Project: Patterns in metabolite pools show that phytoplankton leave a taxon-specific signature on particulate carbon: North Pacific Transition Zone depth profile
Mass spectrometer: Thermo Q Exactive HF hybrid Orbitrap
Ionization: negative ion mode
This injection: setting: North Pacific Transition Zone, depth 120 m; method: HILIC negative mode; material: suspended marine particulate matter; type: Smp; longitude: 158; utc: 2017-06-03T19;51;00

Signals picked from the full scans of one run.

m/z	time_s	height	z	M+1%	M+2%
98.024	729	1.3e5	-	-	-
311.898	729	1.2e5	-	-	-
110.035	729	1.1e5	-	-	-
237.125	729	9.2e4	-	-	-
167.057	731	8.5e4	-	-	-
96.953	732	1.6e5	-	-	-
391.022	732	1.1e5	-	-	-
121.029	733	4.5e5	-	-	-
104.985	733	1.2e5	-	-	-
158.008	734	8.1e4	-	-	-
114.019	735	1.1e5	-	-	-
350.868	736	1.1e5	-	-	-
171.067	737	1.5e5	-	-	-
130.040	737	1.5e5	-	-	-
60.974	737	1.3e5	-	-	-
150.067	737	1.3e5	-	-	-
257.939	737	1.2e5	-	-	-
124.051	737	1.0e5	-	-	-
226.054	737	8.7e4	-	-	-
95.979	737	7.3e4	-	-	-
134.035	738	1.7e5	-	-	-
82.029	738	1.6e5	-	-	-
107.024	738	1.3e5	-	-	-
97.040	738	1.2e5	-	-	-
95.024	738	1.2e5	-	-	-
171.139	739	1.0e5	-	-	-
138.859	739	9.0e4	-	-	-
105.045	741	1.3e5	-	-	-
206.952	741	8.9e4	-	-	-
72.992	741	8.1e4	-	-	-
145.051	742	3.9e5	-	-	-
148.051	742	2.7e5	-	-	-
157.051	742	2.0e5	-	-	-
120.056	742	1.9e5	-	-	-
136.051	742	1.9e5	-	-	-
123.055	742	1.9e5	-	-	-
107.043	742	1.8e5	-	-	-
122.035	742	1.3e5	-	-	-
101.035	742	1.2e5	-	-	-
147.067	742	1.2e5	-	-	-
112.998	742	9.6e4	-	-	-
170.996	742	8.2e4	-	-	-
92.024	743	1.9e5	-	-	-
131.035	743	1.7e5	-	-	-
96.953	743	1.4e5	-	-	-
121.051	744	1.8e5	-	-	-
154.944	744	1.1e5	-	-	-
128.034	745	1.4e5	-	-	-
170.913	745	9.7e4	-	-	-
225.796	745	8.7e4	-	-	-
102.055	746	1.8e5	-	-	-
71.013	746	1.3e5	-	-	-
100.985	746	1.1e5	-	-	-
227.554	747	1.7e5	-	-	-
60.979	747	1.4e5	-	-	-
143.071	747	9.1e4	-	-	-
248.054	747	8.9e4	-	-	-
186.025	747	1.6e5	-	-	-
61.010	747	1.0e5	-	-	-
213.073	747	7.8e4	-	-	-
60.974	748	1.5e5	-	-	-
388.123	748	1.4e5	-	-	-
103.988	748	1.0e5	-	-	-
221.801	749	1.2e5	-	-	-
391.124	750	2.8e5	-	-	-
375.119	750	1.9e5	-	-	-
129.091	750	1.2e5	-	-	-
167.836	750	9.4e4	-	-	-
61.027	752	2.4e5	-	-	-
352.147	753	2.6e5	-	-	-
171.139	753	9.3e4	-	-	-
91.021	754	2.3e5	-	-	-
61.017	755	2.6e5	-	-	-
117.018	755	1.3e5	-	-	-
153.948	755	1.1e5	-	-	-
61.003	756	2.1e5	-	-	-
104.985	756	9.0e4	-	-	-
143.107	757	2.4e5	-	-	-
227.551	757	1.7e5	-	-	-
110.934	757	7.2e4	-	-	-
168.916	759	1.4e5	-	-	-
114.019	759	8.3e4	-	-	-
112.998	760	1.1e5	-	-	-
61.009	761	1.4e5	-	-	-
312.398	761	1.2e5	-	-	-
170.913	761	1.2e5	-	-	-
206.952	762	1.2e5	-	-	-
130.888	762	8.3e4	-	-	-
143.070	762	6.3e4	-	-	-
132.029	763	3.1e5	-	-	-
255.233	764	2.6e5	-	-	-
147.029	764	1.4e5	-	-	-
184.007	764	1.1e5	-	-	-
61.002	765	2.8e5	-	-	-
210.938	766	1.5e5	-	-	-
60.979	766	1.4e5	-	-	-
61.018	767	3.2e5	-	-	-
61.027	768	2.7e5	-	-	-
131.035	768	1.8e5	-	-	-
82.040	768	1.6e5	-	-	-
